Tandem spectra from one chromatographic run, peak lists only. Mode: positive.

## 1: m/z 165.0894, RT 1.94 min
Mass  I(rel)
165.089  100
162.008  19
146.976  8
143.996  11
142.986  5
142.969  4
138.994  5
136.977  8
133.982  12
115.005  5
105.031  6
75.052  4

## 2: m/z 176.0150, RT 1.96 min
Mass  I(rel)
173.041  55
170.046  78
168.017  40
158.967  45
157.963  42
149.066  49
145.026  45
135.046  38
134.035  51
120.084  38
117.035  40
91.056  100
84.957  36
78.992  45

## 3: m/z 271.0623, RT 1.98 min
Mass  I(rel)
271.062  78
264.058  14
256.134  33
253.091  28
238.077  20
237.070  16
228.059  18
222.042  22
220.067  16
206.080  34
202.086  26
166.088  32
121.085  25
120.081  100

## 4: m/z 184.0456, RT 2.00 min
Mass  I(rel)
177.982  18
174.989  16
174.009  8
172.971  12
172.050  11
170.044  10
160.970  22
159.971  100
142.968  14
121.023  10
120.953  9
117.976  17
113.968  12
105.060  10

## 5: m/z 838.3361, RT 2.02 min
Mass  I(rel)
838.336  100
836.034  11
820.332  12
810.337  15
726.407  8
676.272  10
657.255  8
647.280  9
575.200  7
503.216  9
387.448  7
286.117  8
225.101  12
110.073  7

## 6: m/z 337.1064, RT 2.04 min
Mass  I(rel)
337.105  100
326.900  8
305.080  8
303.935  8
299.109  9
272.086  8
234.993  9
224.101  8
221.047  8
205.994  8
195.103  35
177.099  8
103.035  8
86.099  8

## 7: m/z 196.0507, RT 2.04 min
Mass  I(rel)
189.972  19
176.992  29
175.073  19
174.977  100
170.045  53
167.072  36
164.078  41
163.029  18
157.065  17
135.078  28
127.016  18
123.077  31
110.028  31
107.051  73

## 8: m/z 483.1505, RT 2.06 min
Mass  I(rel)
483.151  100
481.171  27
439.166  43
359.154  25
342.141  13
312.150  13
297.113  20
297.060  23
292.109  13
179.073  14
151.040  20
138.065  13
137.059  20
133.098  22

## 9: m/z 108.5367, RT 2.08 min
Mass  I(rel)
97.051  21
96.012  52
95.028  36
87.004  100
78.002  60

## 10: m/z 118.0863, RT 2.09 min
Mass  I(rel)
118.085  100
108.513  12
105.514  13
86.595  11

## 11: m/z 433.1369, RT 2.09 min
Mass  I(rel)
431.214  8
430.888  6
389.480  6
389.134  8
287.110  6
271.045  7
244.996  6
185.081  100
182.996  7
173.142  7
167.056  8
154.063  11
153.055  16
145.049  8

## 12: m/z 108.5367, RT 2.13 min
Mass  I(rel)
104.037  26
99.061  11
87.004  100
86.003  16

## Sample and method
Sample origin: Citrus sinensis
Mass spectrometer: maXis 4G
Preparation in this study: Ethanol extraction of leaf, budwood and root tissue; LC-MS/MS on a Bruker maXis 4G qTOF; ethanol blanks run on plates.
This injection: strain: Hamlin scion; health: Survivor; extract: ethanol; disease rating: 1; genotype: rootstock Swingle; material: Budwood; setting: orchard grove
Title: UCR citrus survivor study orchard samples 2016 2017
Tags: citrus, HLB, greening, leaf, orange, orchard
